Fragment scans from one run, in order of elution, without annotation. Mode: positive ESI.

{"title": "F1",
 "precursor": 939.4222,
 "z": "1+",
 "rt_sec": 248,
 "msms": [[80.8713,3],[111.0691,3],[130.0652,3],[150.9761,3],[190.1733,3],[261.8146,3],[268.8120,3],[280.1050,3],[294.1211,11],[304.1051,28],[325.1277,4],[333.4092,3],[348.0494,3],[351.1432,5],[370.4211,3],[378.1540,12],[396.1647,100],[397.1683,3],[420.1645,22],[437.1921,3],[438.1751,88],[451.1372,3],[457.6572,4],[519.6204,3],[641.2760,3],[827.5754,3],[879.9449,4],[939.4220,22]]}

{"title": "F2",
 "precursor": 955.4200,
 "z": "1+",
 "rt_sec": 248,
 "msms": [[131.0495,4],[187.0392,15],[232.0277,5],[238.8394,4],[247.2792,4],[296.0702,4],[297.8423,5],[304.1051,5],[318.1278,4],[323.0808,6],[328.0966,9],[329.3362,4],[343.1353,4],[355.1083,6],[357.9215,4],[396.1648,20],[420.0039,4],[425.3220,4],[436.1294,23],[438.1749,19],[454.1403,100],[481.3626,4],[487.2835,5],[549.9579,4],[712.8121,5],[712.9751,4],[807.5054,5],[943.7426,5]]}

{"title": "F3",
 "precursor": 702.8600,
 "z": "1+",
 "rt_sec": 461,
 "msms": [[90.9766,52],[158.9642,59],[226.9516,100],[294.9384,2],[362.9265,9],[430.9139,33],[498.9010,5],[566.8887,4]]}

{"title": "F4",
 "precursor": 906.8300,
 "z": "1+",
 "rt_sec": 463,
 "msms": [[90.9767,41],[158.9642,52],[226.9517,100],[294.9384,4],[362.9266,17],[430.9139,7],[498.9013,4],[566.8891,3],[634.8764,3]]}

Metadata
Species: Methylobacter tundripaludum
Acquired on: Q-Exactive
Preparation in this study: Q-Exactive LC-MS/MS with collision energy 15 or stepped; HPLC fractions of extract re-analysed.
Run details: method: stepped collision energy
Project: Methylobacter Natural Product Discovery
